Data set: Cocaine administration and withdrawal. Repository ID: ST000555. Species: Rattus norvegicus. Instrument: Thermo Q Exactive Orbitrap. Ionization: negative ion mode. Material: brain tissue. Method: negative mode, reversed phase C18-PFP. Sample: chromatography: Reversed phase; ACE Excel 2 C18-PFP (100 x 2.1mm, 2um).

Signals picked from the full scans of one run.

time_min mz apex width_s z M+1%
1.37 661.8 1.1e4 2 1 30
1.37 930.1 8.5e3 3 - -
1.38 521.3 1.2e4 3 - -
1.38 194.1 2.9e4 2 1 16
1.38 480.9 1.1e4 2 - -
1.38 237.2 8.8e3 2 1 29
1.38 352.2 5.6e3 3 1 35
1.39 269.1 8.0e3 2 - -
1.39 341.2 7.7e3 2 - -
1.39 306.1 7.4e3 2 - -
1.39 629.2 6.8e3 4 1 32
1.39 332.2 6.7e3 3 - -
1.39 200.1 6.6e3 3 - -
1.39 303.0 5.7e3 2 - -
1.39 463.8 2.8e4 3 1 14
1.39 155.0 2.1e4 2 1 8
1.39 281.1 1.1e4 2 1 22
1.39 178.1 9.1e3 2 - -
1.39 197.1 7.7e3 14 - -
1.40 220.1 3.4e4 3 1 18
1.40 386.2 2.5e4 2 1 24
1.40 423.0 1.9e4 1 1 32
1.40 370.2 5.7e3 2 - -
1.41 329.1 2.3e4 2 1 16
1.41 179.0 2.2e4 2 1 15
1.41 463.1 1.8e4 2 - -
1.41 461.4 1.8e4 2 1 29
1.41 404.2 1.4e4 2 1 20
1.41 173.1 6.2e3 3 - -
1.42 310.1 2.0e4 2 - -
1.42 381.2 2.0e4 2 1 22
1.42 342.1 1.3e4 2 1 24
1.42 723.1 6.9e3 2 - -
1.42 146.1 8.3e3 2 - -
1.42 116.1 6.0e3 3 - -
1.42 88.1 6.0e3 2 - -
1.43 380.2 3.2e4 1 - -
1.43 231.1 6.3e3 2 - -
1.43 547.3 5.8e3 2 - -
1.44 302.1 1.6e4 2 - -
